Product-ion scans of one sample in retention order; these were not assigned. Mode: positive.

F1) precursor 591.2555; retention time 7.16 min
MZ:
149.020; 184.068; 259.057; 355.194; 369.161; 387.186; 461.122; 535.183; 589.416; 591.258
Relative intensity:
10; 10; 7; 9; 10; 8; 10; 15; 12; 100

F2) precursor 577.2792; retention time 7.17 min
MZ:
184.074; 245.083; 259.113; 301.143; 302.134; 355.187; 373.206; 521.224; 575.254; 577.275
Relative intensity:
9; 9; 7; 65; 13; 24; 15; 9; 12; 100

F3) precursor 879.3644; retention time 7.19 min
MZ:
149.025; 184.075; 245.010; 247.011; 299.125; 489.082; 490.088; 491.079; 492.084; 493.073
Relative intensity:
6; 16; 13; 8; 16; 100; 30; 65; 18; 10

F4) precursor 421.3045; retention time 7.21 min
MZ:
129.062; 146.980; 149.020; 173.132; 184.072; 203.024; 239.051; 321.144; 355.068; 421.306
Relative intensity:
6; 14; 5; 5; 23; 5; 5; 25; 5; 100

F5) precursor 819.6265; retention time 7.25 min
MZ:
184.072; 185.075; 421.304; 422.309; 439.315; 440.322; 462.328
Relative intensity:
52; 5; 100; 31; 47; 15; 9

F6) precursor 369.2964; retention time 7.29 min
MZ:
105.072; 201.129; 228.186; 255.166; 325.211; 327.231; 328.222; 345.206; 345.247; 369.294
Relative intensity:
5; 5; 5; 5; 5; 27; 5; 7; 12; 100

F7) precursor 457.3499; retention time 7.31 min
MZ:
149.015; 158.973; 174.983; 185.085; 292.980; 293.959; 294.990; 337.206; 413.272; 457.352
Relative intensity:
6; 6; 5; 6; 17; 6; 6; 6; 6; 100

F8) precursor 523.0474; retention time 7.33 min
MZ:
104.105; 124.985; 149.025; 150.028; 172.950; 174.955; 184.071; 224.931; 299.122
Relative intensity:
13; 5; 25; 11; 10; 9; 100; 5; 5

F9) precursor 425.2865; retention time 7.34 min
MZ:
121.028; 149.022; 150.025; 158.975; 160.973; 172.993; 174.986; 184.076; 425.285
Relative intensity:
4; 100; 7; 46; 42; 22; 8; 4; 66

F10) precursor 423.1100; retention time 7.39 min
MZ:
149.022; 150.028; 158.975; 160.973; 172.993; 174.991; 201.022; 292.972; 294.967
Relative intensity:
100; 8; 52; 34; 10; 7; 4; 12; 11

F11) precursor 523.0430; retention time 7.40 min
MZ:
149.023; 150.026; 172.957; 174.948; 184.072
Relative intensity:
100; 10; 9; 5; 17

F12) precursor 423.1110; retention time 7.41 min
MZ:
149.023; 158.976; 160.973; 172.994; 248.983; 250.989; 292.974; 293.976; 294.972; 295.975
Relative intensity:
47; 26; 14; 5; 7; 6; 100; 13; 56; 6

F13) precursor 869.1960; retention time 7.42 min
MZ:
184.073; 245.080; 445.092; 446.095; 447.089; 448.092; 449.087
Relative intensity:
10; 4; 100; 26; 70; 14; 9

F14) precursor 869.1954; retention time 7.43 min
MZ:
184.073; 445.092; 446.096; 447.088; 448.092; 449.089
Relative intensity:
5; 100; 27; 73; 16; 10

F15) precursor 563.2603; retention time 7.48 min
MZ:
203.071; 341.176; 355.194; 359.181; 433.117; 447.144; 507.203; 508.200; 521.222; 563.260
Relative intensity:
6; 4; 2; 6; 3; 5; 11; 4; 2; 100

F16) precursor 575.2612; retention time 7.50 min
MZ:
149.023; 150.026; 203.064; 355.177; 373.207; 447.138; 465.149; 519.198; 521.208; 575.265
Relative intensity:
11; 9; 7; 6; 9; 10; 7; 12; 27; 100

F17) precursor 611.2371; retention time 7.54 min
MZ:
149.022; 203.072; 204.075; 353.169; 447.141; 521.212; 522.223; 575.262; 576.263; 611.239
Relative intensity:
27; 34; 7; 7; 11; 65; 13; 55; 14; 100

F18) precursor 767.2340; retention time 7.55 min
MZ:
149.023; 150.028; 184.073; 205.086; 245.076; 417.023; 419.026; 489.084; 491.082; 765.223
Relative intensity:
100; 10; 17; 12; 9; 17; 12; 28; 17; 12

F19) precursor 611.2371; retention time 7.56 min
MZ:
149.023; 203.069; 351.086; 373.198; 447.137; 521.213; 522.217; 575.261; 576.264; 611.237
Relative intensity:
21; 48; 11; 16; 14; 56; 18; 88; 30; 100

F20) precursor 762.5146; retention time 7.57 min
MZ:
149.024; 184.072; 328.225; 346.236; 522.265; 568.468; 744.505; 745.508; 746.504; 762.518
Relative intensity:
17; 23; 29; 26; 28; 16; 100; 48; 12; 10

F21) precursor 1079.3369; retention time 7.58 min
MZ:
575.266; 611.237; 612.241; 613.236; 614.239
Relative intensity:
8; 100; 37; 39; 12

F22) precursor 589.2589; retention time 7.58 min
MZ:
149.023; 150.027; 159.080; 175.039; 177.089; 203.069; 204.074; 221.078; 351.082
Relative intensity:
69; 4; 40; 5; 5; 100; 16; 4; 6

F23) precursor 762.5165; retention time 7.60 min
MZ:
149.023; 184.074; 328.225; 346.236; 522.271; 568.471; 744.503; 745.438; 745.512; 762.512
Relative intensity:
18; 76; 29; 30; 30; 20; 100; 14; 48; 19

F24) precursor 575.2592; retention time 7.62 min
MZ:
245.079; 353.169; 355.187; 371.179; 373.196; 445.123; 519.199; 520.203; 521.211; 575.260
Relative intensity:
7; 5; 8; 8; 7; 7; 12; 6; 4; 100

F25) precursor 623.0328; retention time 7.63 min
MZ:
331.956; 393.968; 413.979; 415.973; 455.978; 475.990; 477.994; 540.007; 558.018; 623.032
Relative intensity:
18; 28; 15; 20; 18; 29; 38; 100; 25; 85

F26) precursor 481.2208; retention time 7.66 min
MZ:
149.024; 150.026; 159.080; 160.082; 161.022; 175.041; 191.104; 203.070; 204.071
Relative intensity:
65; 10; 58; 9; 10; 7; 4; 100; 10

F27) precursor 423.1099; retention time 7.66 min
MZ:
149.023; 159.078; 203.069; 264.980; 292.974; 293.975; 294.973; 295.977; 310.990; 312.986
Relative intensity:
7; 8; 10; 9; 100; 12; 45; 8; 5; 5

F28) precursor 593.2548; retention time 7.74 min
MZ:
149.020; 150.024; 151.037; 177.086; 184.068; 203.068; 204.074; 239.026; 463.123; 591.291
Relative intensity:
28; 7; 9; 8; 9; 100; 29; 10; 6; 19

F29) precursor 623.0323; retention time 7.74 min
MZ:
393.969; 413.976; 415.966; 455.979; 475.999; 477.988; 540.006; 541.005; 558.017; 623.033
Relative intensity:
20; 13; 17; 12; 21; 32; 100; 13; 23; 75

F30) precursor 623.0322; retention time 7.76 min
MZ:
331.946; 393.968; 413.975; 415.967; 455.980; 475.991; 477.985; 540.005; 558.023; 623.033
Relative intensity:
17; 20; 20; 22; 17; 25; 34; 100; 36; 91

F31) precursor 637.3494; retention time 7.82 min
MZ:
149.022; 226.953; 245.080; 355.115; 355.189; 356.181; 534.963; 577.271; 578.285; 635.049
Relative intensity:
32; 11; 19; 10; 100; 23; 13; 35; 26; 14

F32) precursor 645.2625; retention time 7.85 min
MZ:
149.018; 184.079; 245.076; 301.134; 355.119; 355.189; 356.192; 577.272; 578.284; 579.290
Relative intensity:
11; 7; 20; 11; 7; 100; 22; 55; 18; 9

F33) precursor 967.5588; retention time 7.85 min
MZ:
184.073; 226.946; 245.080; 352.907; 355.185; 356.190; 577.152; 577.274; 578.278; 579.271
Relative intensity:
19; 5; 20; 4; 65; 9; 7; 100; 38; 8

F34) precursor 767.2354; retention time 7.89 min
MZ:
149.022; 184.072; 231.140; 277.139; 355.183; 577.193; 577.275; 578.282; 765.219; 767.245
Relative intensity:
50; 31; 17; 8; 12; 13; 100; 48; 8; 20

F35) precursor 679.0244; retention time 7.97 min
MZ:
149.023; 172.957; 174.952; 184.074; 190.966; 192.964; 245.012; 247.010; 604.969; 606.963
Relative intensity:
26; 29; 19; 22; 47; 20; 100; 47; 16; 11

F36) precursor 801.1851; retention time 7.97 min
MZ:
149.023; 184.073; 185.075; 245.014; 247.014; 311.101; 413.265; 575.257; 799.186; 801.177
Relative intensity:
55; 100; 11; 7; 5; 11; 13; 5; 30; 36

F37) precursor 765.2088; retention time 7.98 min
MZ:
149.023; 184.069; 203.067; 277.143; 299.125; 489.082; 490.085; 491.080; 577.273; 765.219
Relative intensity:
74; 10; 8; 19; 18; 61; 18; 43; 9; 100

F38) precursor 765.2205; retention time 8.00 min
MZ:
149.023; 205.087; 277.144; 299.121; 489.084; 490.086; 491.081; 492.089; 575.259; 765.220
Relative intensity:
81; 6; 18; 13; 71; 16; 40; 7; 13; 100

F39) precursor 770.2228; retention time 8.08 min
MZ:
149.022; 184.072; 203.069; 521.210; 522.215; 575.258; 576.264; 766.222; 767.218; 768.218
Relative intensity:
20; 84; 20; 23; 16; 45; 28; 19; 100; 60

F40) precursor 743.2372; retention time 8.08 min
MZ:
149.022; 172.955; 184.074; 192.961; 201.051; 203.068; 204.071; 245.013; 247.010; 351.080
Relative intensity:
73; 17; 16; 16; 24; 100; 18; 60; 34; 15

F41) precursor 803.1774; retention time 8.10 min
MZ:
149.023; 150.028; 184.073; 185.076; 205.081; 311.102; 413.262; 800.172; 801.176; 803.172
Relative intensity:
45; 5; 100; 9; 4; 4; 11; 7; 15; 7

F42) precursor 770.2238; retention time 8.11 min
MZ:
149.023; 184.073; 203.070; 491.080; 521.209; 575.259; 576.262; 766.225; 767.216; 768.219
Relative intensity:
51; 87; 25; 28; 15; 34; 22; 24; 100; 62

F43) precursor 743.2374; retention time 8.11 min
MZ:
149.024; 150.028; 157.064; 172.957; 184.068; 200.952; 201.056; 203.069; 245.013; 247.010
Relative intensity:
100; 7; 10; 12; 10; 9; 8; 44; 23; 17

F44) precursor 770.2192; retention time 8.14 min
MZ:
149.023; 184.072; 203.069; 491.076; 575.258; 576.262; 766.214; 767.215; 768.220; 770.215
Relative intensity:
30; 100; 15; 12; 58; 36; 14; 67; 42; 12

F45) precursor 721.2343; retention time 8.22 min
MZ:
347.024; 349.021; 413.266; 499.144; 501.135; 517.153; 665.170; 667.167; 719.210; 721.229
Relative intensity:
8; 5; 6; 9; 5; 7; 7; 7; 4; 100

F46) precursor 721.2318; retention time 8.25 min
MZ:
184.071; 499.141; 501.140; 517.149; 519.156; 591.079; 665.166; 666.171; 667.167; 721.231
Relative intensity:
3; 5; 4; 7; 5; 3; 7; 3; 5; 100

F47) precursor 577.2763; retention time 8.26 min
MZ:
203.074; 245.068; 301.141; 355.193; 447.125; 448.152; 521.198; 522.229; 575.430; 577.282
Relative intensity:
11; 8; 23; 14; 9; 7; 21; 7; 8; 100

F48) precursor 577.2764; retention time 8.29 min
MZ:
203.070; 301.135; 355.181; 373.208; 374.199; 447.146; 521.224; 522.218; 575.426; 577.278
Relative intensity:
11; 13; 26; 9; 6; 6; 7; 6; 6; 100

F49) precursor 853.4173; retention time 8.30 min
MZ:
149.022; 184.073; 275.128; 629.309; 631.324; 649.333; 721.243; 797.351; 851.403; 853.416
Relative intensity:
6; 12; 4; 6; 9; 4; 4; 7; 19; 100

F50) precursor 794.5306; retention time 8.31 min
MZ:
149.022; 184.072; 185.075; 611.467; 612.435; 612.469; 613.437; 613.479; 735.451; 737.480
Relative intensity:
5; 100; 6; 18; 5; 6; 6; 8; 13; 5

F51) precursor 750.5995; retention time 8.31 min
MZ:
149.026; 184.072; 189.017; 226.951; 301.129; 302.141; 413.263; 414.269; 415.275; 531.265
Relative intensity:
9; 20; 6; 7; 9; 6; 100; 20; 6; 6

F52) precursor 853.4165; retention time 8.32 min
MZ:
149.023; 184.073; 200.953; 629.307; 630.314; 631.328; 797.362; 851.337; 851.394; 853.411
Relative intensity:
6; 13; 5; 10; 5; 9; 6; 8; 16; 100

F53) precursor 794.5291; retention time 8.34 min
MZ:
149.022; 184.072; 185.075; 611.462; 612.468; 613.483; 735.465; 736.461
Relative intensity:
6; 100; 4; 17; 11; 6; 16; 5

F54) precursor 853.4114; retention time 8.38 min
MZ:
149.022; 257.114; 275.124; 521.223; 631.320; 632.322; 797.347; 798.354; 851.402; 853.412
Relative intensity:
2; 2; 1; 2; 5; 2; 5; 2; 4; 100

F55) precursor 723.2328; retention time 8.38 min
MZ:
203.072; 245.076; 499.140; 501.134; 502.139; 665.172; 667.164; 669.172; 721.231; 723.234
Relative intensity:
6; 8; 19; 10; 6; 7; 8; 6; 83; 100

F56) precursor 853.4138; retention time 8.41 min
MZ:
184.074; 203.070; 257.115; 521.216; 631.320; 723.283; 797.352; 798.354; 851.390; 853.413
Relative intensity:
1; 2; 2; 3; 4; 2; 4; 2; 3; 100

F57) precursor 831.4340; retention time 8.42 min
MZ:
149.023; 159.079; 177.096; 184.069; 203.071; 204.072; 226.948; 257.118; 333.209; 351.090
Relative intensity:
39; 10; 6; 25; 100; 11; 4; 6; 5; 16

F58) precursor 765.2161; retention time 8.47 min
MZ:
149.023; 184.071; 203.069; 205.087; 245.079; 355.182; 447.143; 489.083; 693.162; 695.139
Relative intensity:
100; 17; 29; 14; 8; 12; 10; 11; 18; 7

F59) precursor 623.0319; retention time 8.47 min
MZ:
289.941; 331.956; 393.966; 455.994; 475.993; 477.987; 540.005; 541.009; 558.012; 623.033
Relative intensity:
16; 17; 35; 16; 33; 42; 100; 16; 44; 75

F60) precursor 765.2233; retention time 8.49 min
MZ:
149.022; 184.073; 200.952; 203.068; 204.075; 226.945; 355.180; 447.134; 575.255; 765.219
Relative intensity:
100; 18; 12; 77; 15; 14; 14; 13; 10; 11

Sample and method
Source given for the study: animalia
MS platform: maXis
Preparation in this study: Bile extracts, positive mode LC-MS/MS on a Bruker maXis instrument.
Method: positive mode LC-MS/MS, maXis
Material: bile
Dataset: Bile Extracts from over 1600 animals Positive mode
